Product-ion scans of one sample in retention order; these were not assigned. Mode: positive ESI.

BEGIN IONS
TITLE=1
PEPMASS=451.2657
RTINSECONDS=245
103.080 39
105.067 18
121.041 25
123.048 33
149.103 22
194.122 23
251.123 21
261.121 23
262.120 22
281.133 25
295.091 29
300.845 20
303.823 21
335.184 55
351.208 35
368.869 49
372.376 20
391.240 20
418.325 23
432.876 25
449.252 45
451.261 100
END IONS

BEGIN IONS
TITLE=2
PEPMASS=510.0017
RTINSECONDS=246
177.988 17
224.082 18
269.154 18
299.122 18
330.965 19
337.209 21
342.915 17
349.166 19
350.958 18
368.878 21
369.036 22
394.219 23
433.938 27
441.382 28
451.985 26
492.313 27
498.484 43
498.990 32
501.840 23
507.501 100
507.982 36
508.486 20
END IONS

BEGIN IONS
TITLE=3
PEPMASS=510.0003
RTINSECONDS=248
110.105 23
178.128 22
207.060 26
231.139 22
233.077 35
247.864 32
288.004 24
315.242 28
329.957 27
356.194 28
382.167 30
400.845 28
402.185 33
467.047 24
480.521 31
498.486 61
498.991 25
500.508 29
501.024 22
507.292 40
507.496 100
507.999 51
END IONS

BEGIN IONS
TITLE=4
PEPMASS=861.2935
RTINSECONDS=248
125.061 27
167.095 38
205.047 46
210.093 25
217.164 25
280.129 45
288.109 36
307.096 37
349.111 28
352.058 28
352.170 31
359.110 28
379.106 28
439.123 26
451.105 25
501.130 40
515.166 30
525.149 33
593.678 28
770.242 35
832.302 29
861.283 100
END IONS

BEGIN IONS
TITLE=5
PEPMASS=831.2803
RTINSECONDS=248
103.054 7
175.038 28
181.157 7
191.150 7
221.120 7
233.012 9
313.117 7
352.092 7
401.087 7
409.118 8
453.153 21
467.183 9
507.005 8
589.187 7
590.554 7
596.169 7
636.207 13
684.708 9
689.301 10
726.621 7
829.704 13
831.287 100
END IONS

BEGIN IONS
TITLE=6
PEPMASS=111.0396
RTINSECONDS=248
88.022 81
90.020 93
96.012 82
100.029 100
END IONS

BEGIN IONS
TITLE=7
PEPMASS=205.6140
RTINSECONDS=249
89.039 12
135.121 8
141.056 4
148.091 8
157.016 8
157.046 2
160.054 16
163.106 9
172.106 9
176.092 25
185.097 24
190.967 12
193.041 13
194.104 100
194.995 14
196.100 10
199.030 4
199.064 10
203.115 18
END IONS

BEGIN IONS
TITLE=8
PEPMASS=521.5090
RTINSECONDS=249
168.138 33
182.083 35
223.925 34
247.929 33
323.391 28
355.668 29
359.151 31
363.209 33
366.117 31
374.093 47
387.715 33
410.119 28
462.008 32
463.266 29
479.297 35
498.490 73
501.551 38
507.501 100
507.991 41
508.499 37
519.296 38
519.335 48
END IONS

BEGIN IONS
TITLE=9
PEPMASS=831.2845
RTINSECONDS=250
125.060 34
167.071 46
167.086 30
261.145 46
312.871 33
333.109 33
387.220 33
390.200 30
412.089 32
415.167 33
530.661 36
617.205 30
633.893 34
693.406 34
711.275 34
744.567 42
781.901 53
782.058 44
814.919 31
828.145 33
829.269 45
831.291 100
END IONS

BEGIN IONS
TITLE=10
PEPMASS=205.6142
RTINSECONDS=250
123.117 33
136.070 39
141.134 29
157.054 32
163.110 42
170.952 20
185.100 42
194.112 72
195.117 39
198.800 12
203.109 100
END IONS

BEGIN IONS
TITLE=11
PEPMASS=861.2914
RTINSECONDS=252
205.055 33
206.094 34
211.031 38
222.098 49
251.103 43
320.081 37
333.202 43
398.246 32
407.495 36
472.106 92
506.741 37
562.239 42
591.115 34
603.232 37
637.203 34
663.736 43
706.688 35
719.110 40
726.230 47
743.385 39
748.431 32
861.298 100
END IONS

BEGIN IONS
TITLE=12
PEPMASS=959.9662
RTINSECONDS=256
143.073 18
207.066 16
222.083 16
245.112 20
271.096 22
309.108 16
310.079 24
351.227 24
391.200 15
415.058 21
426.015 15
452.290 16
550.155 25
551.327 17
587.014 17
678.245 17
745.232 15
754.696 17
792.285 18
835.499 25
902.146 19
959.964 100
END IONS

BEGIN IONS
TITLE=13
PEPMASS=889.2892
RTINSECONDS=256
171.080 82
193.089 76
210.138 82
219.082 93
220.019 79
286.084 99
293.066 89
294.088 100
315.121 84
341.130 76
343.126 83
469.188 95
522.136 84
532.259 81
644.751 82
663.220 98
682.422 86
695.207 80
726.907 79
791.508 96
791.654 79
886.809 81
END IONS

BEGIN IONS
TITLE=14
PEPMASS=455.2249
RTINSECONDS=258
127.110 75
154.134 55
186.091 72
202.108 75
237.058 79
243.127 54
267.091 56
277.179 66
291.116 58
292.161 89
295.184 63
296.186 66
320.884 84
343.183 57
374.652 84
391.105 63
415.977 57
431.971 71
432.905 76
437.211 65
440.222 72
453.260 100
END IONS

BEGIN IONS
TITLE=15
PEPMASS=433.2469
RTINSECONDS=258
121.037 24
177.049 32
180.073 19
191.067 30
195.104 22
216.127 22
227.126 75
231.127 24
245.140 100
249.151 21
250.156 28
298.272 34
358.158 43
368.325 34
375.144 25
383.265 24
385.128 28
408.133 31
417.223 21
418.939 24
430.848 27
431.279 25
END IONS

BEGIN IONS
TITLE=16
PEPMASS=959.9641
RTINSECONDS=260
123.084 20
131.080 18
138.063 21
191.076 33
209.082 20
314.825 22
320.055 23
419.149 18
513.176 22
520.155 23
549.280 22
551.290 20
602.188 20
602.699 21
620.238 19
683.388 31
698.207 18
754.380 19
796.646 26
835.260 22
859.234 28
959.959 100
END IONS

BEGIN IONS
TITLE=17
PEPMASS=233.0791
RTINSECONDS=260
140.069 15
174.014 16
183.915 14
187.033 8
198.035 17
206.030 14
210.983 16
215.199 15
216.136 15
216.948 9
233.078 100
END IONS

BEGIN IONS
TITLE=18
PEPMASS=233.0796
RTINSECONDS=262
136.957 8
163.152 7
200.951 11
210.970 11
233.078 100
END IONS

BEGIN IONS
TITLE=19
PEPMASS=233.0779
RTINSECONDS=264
116.413 6
187.591 15
204.590 18
215.160 15
233.081 100
END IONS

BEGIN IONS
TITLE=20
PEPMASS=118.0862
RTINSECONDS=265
82.014 12
118.087 100
END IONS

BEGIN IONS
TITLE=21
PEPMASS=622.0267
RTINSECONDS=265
167.068 9
173.118 8
245.945 8
283.891 7
287.944 8
288.935 7
289.071 8
294.945 8
331.949 7
337.178 10
378.083 8
392.984 8
423.226 10
450.744 8
475.996 10
489.357 8
498.361 7
528.765 8
558.005 8
598.728 9
620.376 8
622.029 100
END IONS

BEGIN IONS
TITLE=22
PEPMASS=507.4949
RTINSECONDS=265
111.077 12
206.961 13
239.163 14
265.174 13
298.258 16
317.050 14
327.981 12
341.098 11
347.882 11
349.991 17
366.875 11
373.864 14
374.232 12
383.191 11
386.844 13
454.814 22
480.493 17
488.859 13
498.500 51
505.293 26
505.334 19
507.499 100
END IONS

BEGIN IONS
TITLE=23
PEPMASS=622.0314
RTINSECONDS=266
91.054 11
172.062 13
223.129 9
224.878 10
239.057 12
265.125 15
269.940 9
311.218 10
327.113 9
332.908 13
347.103 11
354.099 14
370.234 13
447.341 11
451.748 13
529.107 9
546.036 9
548.624 9
558.022 10
613.449 13
619.385 9
622.031 100
END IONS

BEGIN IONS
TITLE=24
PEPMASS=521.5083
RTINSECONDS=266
233.084 18
250.904 18
281.082 14
312.971 16
321.929 16
349.364 17
380.371 14
395.476 30
395.983 22
396.857 22
419.852 15
431.258 17
451.483 15
452.485 22
453.181 17
480.486 15
507.495 100
508.005 23
508.492 16
510.011 21
516.511 17
519.328 39
END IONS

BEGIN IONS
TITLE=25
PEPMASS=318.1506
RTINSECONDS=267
107.059 14
150.062 16
182.038 22
200.042 42
218.080 14
223.928 12
237.030 13
245.136 14
247.079 17
254.881 14
259.084 15
261.087 14
269.916 22
279.048 15
283.111 28
286.225 13
287.082 13
288.899 13
300.176 16
300.946 13
308.909 25
318.153 100
END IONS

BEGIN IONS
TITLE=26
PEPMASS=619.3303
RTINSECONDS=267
199.066 7
208.138 6
208.995 6
252.085 7
267.940 12
281.927 7
319.189 6
333.176 6
375.293 9
443.195 7
457.278 10
459.254 8
460.002 6
514.083 7
514.887 6
526.536 10
540.006 10
550.784 7
574.739 7
599.813 8
617.363 10
619.328 100
END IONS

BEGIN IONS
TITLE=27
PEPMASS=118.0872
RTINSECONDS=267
99.944 15
118.085 100
END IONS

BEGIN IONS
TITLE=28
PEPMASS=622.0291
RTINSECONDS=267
125.096 9
131.046 9
139.022 9
191.108 11
225.998 8
311.943 7
338.113 8
342.827 10
377.380 8
391.973 8
414.695 7
437.835 9
441.247 7
455.992 10
457.291 12
460.243 7
480.962 7
540.012 9
603.432 7
619.336 41
620.331 23
622.032 100
END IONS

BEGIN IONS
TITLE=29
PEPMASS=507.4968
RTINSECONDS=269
249.896 13
292.125 16
301.916 11
306.696 11
307.186 10
325.975 13
332.982 12
335.117 11
373.843 16
380.115 14
411.245 10
448.250 12
451.505 13
468.176 11
480.478 13
489.991 10
498.495 41
498.661 11
499.142 13
504.590 11
505.224 10
507.501 100
END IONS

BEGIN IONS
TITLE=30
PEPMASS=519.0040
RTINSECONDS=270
99.041 18
137.095 16
179.027 15
233.118 16
256.879 15
256.972 22
375.814 20
395.473 16
428.386 24
438.348 24
454.930 22
455.799 21
457.344 14
483.176 14
489.490 25
498.487 48
499.001 23
507.497 100
507.997 21
516.500 14
516.982 15
517.309 41
END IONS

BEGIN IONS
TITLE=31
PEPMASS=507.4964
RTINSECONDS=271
177.108 25
247.926 20
260.056 25
283.166 26
335.761 21
350.986 20
356.867 23
363.151 25
364.114 25
371.363 28
377.223 20
379.162 24
419.161 25
422.887 21
479.186 26
480.494 25
498.492 75
498.589 30
499.489 23
505.290 23
505.325 41
507.502 100
END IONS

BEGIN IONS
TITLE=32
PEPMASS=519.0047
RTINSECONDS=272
161.096 29
180.087 28
292.113 30
305.133 29
307.066 28
312.169 37
331.880 27
345.176 31
395.485 29
442.471 34
464.100 47
473.244 40
497.329 32
498.492 49
498.548 30
501.148 31
507.501 100
507.708 32
508.012 68
517.282 32
517.316 59
519.000 28
END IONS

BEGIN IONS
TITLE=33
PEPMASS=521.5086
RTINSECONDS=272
93.070 11
229.921 11
268.133 11
339.947 12
346.982 11
371.166 14
381.085 13
413.940 11
415.212 10
431.942 18
436.338 11
461.004 14
472.041 11
487.342 11
498.492 55
500.228 13
502.018 11
506.880 11
507.499 100
507.993 25
517.012 11
518.273 13
END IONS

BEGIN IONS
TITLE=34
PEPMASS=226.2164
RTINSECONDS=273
127.109 6
168.092 3
178.059 6
188.968 6
191.935 6
206.976 13
209.947 5
217.076 5
226.218 100
END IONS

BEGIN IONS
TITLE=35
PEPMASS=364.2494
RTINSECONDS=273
124.014 44
128.107 95
175.147 51
188.142 78
195.085 71
195.120 46
205.119 67
211.087 86
226.214 79
246.143 38
271.094 63
273.128 100
277.012 45
282.171 46
296.841 27
302.926 82
307.047 78
333.217 66
337.689 69
345.271 80
346.284 59
362.244 80
END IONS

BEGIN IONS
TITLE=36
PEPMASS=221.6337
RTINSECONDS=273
131.109 45
158.993 35
166.869 23
183.107 38
195.018 11
205.965 27
210.102 31
210.126 100
END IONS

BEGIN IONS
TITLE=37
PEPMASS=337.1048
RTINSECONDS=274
153.022 16
165.053 15
181.019 13
190.878 15
203.916 17
225.047 12
242.922 12
249.167 13
268.103 13
269.907 13
272.896 14
282.964 12
283.074 14
307.937 22
319.148 33
322.823 10
335.186 19
335.233 14
337.103 100
END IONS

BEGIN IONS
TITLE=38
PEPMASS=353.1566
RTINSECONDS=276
85.084 9
179.090 7
197.072 12
205.068 8
239.074 9
240.880 5
247.088 5
250.842 10
263.094 12
268.158 6
301.129 9
304.913 8
329.186 5
333.089 6
333.196 10
348.712 9
351.215 4
351.239 6
351.294 10
353.157 100
END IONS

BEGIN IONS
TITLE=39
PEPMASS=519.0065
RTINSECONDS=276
155.116 18
237.155 22
272.889 18
273.129 23
282.964 20
309.910 20
321.246 19
343.843 19
360.876 19
369.038 18
395.482 24
413.071 19
425.830 22
451.997 21
462.783 18
480.493 22
498.490 65
507.490 100
508.004 22
514.540 21
516.520 35
517.320 26
END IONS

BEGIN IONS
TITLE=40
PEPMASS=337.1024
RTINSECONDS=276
141.094 14
163.108 11
191.037 14
193.124 18
239.062 14
240.898 23
251.124 12
251.204 12
261.141 14
266.853 17
275.196 17
277.068 14
284.871 14
293.866 7
299.097 16
319.942 13
320.166 13
329.900 16
335.179 7
335.220 4
337.106 100
END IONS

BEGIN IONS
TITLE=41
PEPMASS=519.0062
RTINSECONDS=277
147.106 19
247.934 18
249.911 17
262.213 29
278.994 22
281.133 22
297.713 18
307.284 23
310.917 21
365.281 39
433.941 38
451.517 23
453.314 18
489.115 20
498.489 38
499.505 21
500.504 20
507.500 100
508.009 19
510.003 49
510.176 22
517.318 32
END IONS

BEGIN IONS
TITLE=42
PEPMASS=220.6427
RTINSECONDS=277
95.046 12
145.064 10
179.091 12
191.125 38
194.181 12
200.128 100
209.136 63
210.139 20
215.003 11
218.136 23
218.962 7
END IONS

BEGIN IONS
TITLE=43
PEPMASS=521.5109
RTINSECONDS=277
105.068 27
229.929 27
233.905 25
240.232 16
281.177 21
346.859 18
349.258 16
352.367 17
362.280 18
366.271 17
413.368 20
420.035 30
454.929 22
456.962 31
463.668 18
472.010 25
484.808 17
502.119 19
507.499 100
508.000 22
508.513 17
519.329 34
END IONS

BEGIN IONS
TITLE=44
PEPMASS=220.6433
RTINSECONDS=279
136.081 21
160.021 25
177.110 16
183.138 25
190.107 28
191.124 38
191.190 12
200.131 100
200.771 36
202.040 10
209.137 28
219.109 8
END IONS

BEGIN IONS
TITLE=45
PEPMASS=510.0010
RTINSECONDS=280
95.008 27
99.043 23
224.072 26
254.873 35
259.151 25
269.944 23
274.869 26
277.088 26
291.157 22
316.679 22
330.969 34
362.884 23
379.850 29
411.703 27
481.228 25
486.920 35
498.488 34
498.525 25
507.506 100
508.003 57
508.210 30
508.267 36
END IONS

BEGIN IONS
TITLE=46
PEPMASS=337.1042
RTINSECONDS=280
107.085 12
121.101 10
175.029 11
179.060 4
202.875 14
205.097 10
217.092 2
218.976 12
233.072 9
261.044 12
266.949 6
267.111 4
280.872 9
299.898 12
302.981 16
317.205 13
322.154 10
326.125 15
334.170 7
335.058 4
335.219 100
337.105 97
END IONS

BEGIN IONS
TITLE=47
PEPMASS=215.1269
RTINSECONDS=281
84.019 8
105.055 100
149.953 9
215.124 20
END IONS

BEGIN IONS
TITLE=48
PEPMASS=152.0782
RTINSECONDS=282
109.099 67
110.996 62
141.068 100
END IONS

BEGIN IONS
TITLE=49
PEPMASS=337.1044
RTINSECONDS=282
125.114 16
149.132 14
179.115 8
224.127 16
251.162 9
253.959 6
272.885 13
280.873 5
290.895 9
298.976 8
329.894 12
330.884 12
335.180 28
335.220 50
337.106 100
END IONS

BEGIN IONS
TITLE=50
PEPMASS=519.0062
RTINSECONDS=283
97.064 14
149.054 19
153.001 16
211.123 16
224.131 15
234.134 20
340.917 17
366.279 17
435.226 17
453.945 19
454.943 15
475.130 16
480.475 15
498.490 66
499.914 15
501.656 17
506.822 18
507.493 100
508.004 20
508.499 27
516.503 18
517.311 17
END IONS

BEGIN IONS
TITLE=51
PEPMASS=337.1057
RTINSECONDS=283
85.028 17
99.049 10
141.089 6
194.122 18
197.081 15
210.071 9
223.068 12
237.098 22
245.073 16
263.081 13
277.160 13
303.140 6
303.229 11
308.918 7
311.880 16
313.883 9
321.391 15
328.915 12
334.900 17
335.172 10
335.215 26
337.107 100
END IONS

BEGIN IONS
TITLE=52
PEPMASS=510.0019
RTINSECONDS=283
87.073 13
135.120 13
174.091 10
189.164 13
224.090 16
235.108 12
236.858 10
236.936 13
256.971 11
267.128 11
279.945 13
321.028 13
346.929 14
393.137 15
431.942 11
461.844 10
489.539 12
498.496 74
500.135 13
503.111 10
507.502 100
508.000 20
END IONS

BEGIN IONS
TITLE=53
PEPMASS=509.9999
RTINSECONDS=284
117.090 25
155.018 23
169.067 21
177.109 33
247.936 33
262.123 19
289.067 22
299.948 21
312.975 22
325.796 23
330.841 19
352.255 33
393.692 24
400.129 27
420.783 21
476.888 21
489.152 26
493.283 19
498.486 69
500.488 36
507.497 100
507.994 84
END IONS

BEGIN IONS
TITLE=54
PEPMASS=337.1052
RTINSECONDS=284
111.078 11
154.073 3
191.035 13
191.109 9
207.137 9
222.079 3
239.247 7
241.108 6
277.131 6
290.969 10
295.131 14
296.136 10
301.209 11
318.189 7
321.222 6
328.895 8
335.233 20
337.105 100
END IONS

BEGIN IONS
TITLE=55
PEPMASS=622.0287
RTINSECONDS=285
177.113 17
186.959 8
193.122 9
227.923 11
239.152 10
241.077 10
241.101 10
309.957 11
374.235 20
381.836 9
389.859 8
436.832 12
439.440 10
477.329 9
547.441 11
580.023 9
586.951 11
613.101 8
615.065 9
619.368 8
620.355 13
622.032 100
END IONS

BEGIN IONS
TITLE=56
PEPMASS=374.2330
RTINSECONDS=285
99.047 3
109.069 3
173.831 3
176.067 5
179.000 4
209.058 4
212.784 2
214.262 3
225.200 4
239.141 4
253.225 3
266.947 4
270.930 3
308.910 5
312.874 3
318.870 3
323.339 7
333.238 4
338.327 3
341.230 3
372.268 3
374.234 100
END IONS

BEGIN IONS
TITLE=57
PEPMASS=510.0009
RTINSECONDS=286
133.085 14
136.987 13
152.998 18
204.011 14
208.073 17
208.145 18
268.924 17
277.954 14
306.342 18
323.848 16
352.254 14
382.190 15
384.808 17
451.485 19
474.191 16
474.312 21
481.846 16
498.486 75
498.988 16
503.808 16
507.497 100
508.320 14
END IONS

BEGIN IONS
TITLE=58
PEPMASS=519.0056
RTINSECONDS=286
133.090 28
176.959 33
293.928 33
323.891 33
329.964 34
390.896 29
395.487 46
421.163 50
425.794 36
435.012 29
436.830 49
436.985 31
451.512 37
489.312 30
498.504 100
499.307 42
500.498 30
508.001 34
511.019 29
515.885 30
516.491 35
517.314 43
END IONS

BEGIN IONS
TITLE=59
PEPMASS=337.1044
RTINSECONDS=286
180.075 17
196.095 23
197.051 14
209.045 18
254.877 31
296.147 15
298.240 24
308.911 22
313.942 21
317.288 13
320.894 21
320.925 10
322.319 6
335.216 19
335.293 100
335.349 18
335.393 15
END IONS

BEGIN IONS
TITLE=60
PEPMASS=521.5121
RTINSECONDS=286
150.133 25
168.980 27
247.935 31
248.912 24
265.151 22
267.907 24
295.022 25
318.811 24
332.854 25
359.381 29
365.154 24
403.219 28
424.841 26
450.313 24
465.131 23
498.989 30
507.324 25
507.507 100
516.508 22
519.262 23
519.327 53
519.524 31
END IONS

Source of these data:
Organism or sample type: Homo sapiens
MS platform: maXis
Method: C18 reverse phase, ESI positive, maXis
Extract: ethanol-water 1:1
Clinical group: healthy
Material: facial skin swab
Study: Shiseido skin samples
Keywords: skin, beauty products
Accession: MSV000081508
